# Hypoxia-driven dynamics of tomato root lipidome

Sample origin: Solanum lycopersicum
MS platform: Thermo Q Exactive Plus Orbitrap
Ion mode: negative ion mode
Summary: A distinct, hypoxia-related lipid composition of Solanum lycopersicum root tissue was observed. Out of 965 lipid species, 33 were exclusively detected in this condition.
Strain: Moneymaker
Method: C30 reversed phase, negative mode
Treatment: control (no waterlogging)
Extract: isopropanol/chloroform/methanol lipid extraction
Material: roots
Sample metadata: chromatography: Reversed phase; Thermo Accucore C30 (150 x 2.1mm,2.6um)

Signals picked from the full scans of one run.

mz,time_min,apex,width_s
115.9152,39.18,1.8e5,34
115.8793,39.18,1.6e5,35
144.8654,39.18,9.7e4,50
150.0008,39.23,1.1e5,32
178.9482,39.23,7.5e4,54
147.9201,39.26,5.0e5,49
148.9379,39.26,1.9e5,98
104.9276,39.26,7.4e4,74
173.0811,39.28,4.7e5,6
117.0180,39.28,3.7e5,6
159.0653,39.28,2.6e5,6
112.9978,39.28,1.4e5,6
201.1126,39.28,1.1e5,8
115.8780,39.36,1.4e5,25
189.9307,39.36,1.4e5,62
101.9323,39.42,6.8e5,35
193.9309,39.42,1.2e5,14
144.8667,39.44,8.5e4,25
134.9206,39.50,2.5e5,25
117.9178,39.52,7.6e5,86
115.9593,39.68,1.5e5,19
193.9308,39.68,9.3e4,6
100.9245,39.76,4.9e5,9
130.9278,39.76,4.4e5,23
144.9792,39.76,8.7e4,39
115.9604,39.78,1.6e5,11
115.9154,39.83,1.7e5,52
146.9221,39.91,7.3e5,27
101.9323,39.91,7.1e5,9
116.9237,39.94,1.2e5,19
115.9156,40.04,1.6e5,36
130.9278,40.09,4.2e5,6
134.9206,40.15,2.5e5,24
118.9314,40.19,1.5e5,73
116.9237,40.19,1.2e5,18
101.9323,40.22,7.1e5,6
114.9328,40.22,6.9e5,72
100.9245,40.22,4.8e5,17
115.9152,40.27,1.8e5,29
193.9309,40.27,9.7e4,9
146.9221,40.29,5.8e5,20
144.9792,40.34,9.4e4,35
101.9323,40.39,7.0e5,10
144.9165,40.39,1.3e5,22
101.9323,40.48,6.9e5,29
115.9152,40.48,1.8e5,28
117.9177,40.53,7.1e5,19
146.9219,40.56,5.4e5,11
144.8652,40.58,8.6e4,37
144.9167,40.60,1.1e5,28
146.9220,40.65,6.3e5,13
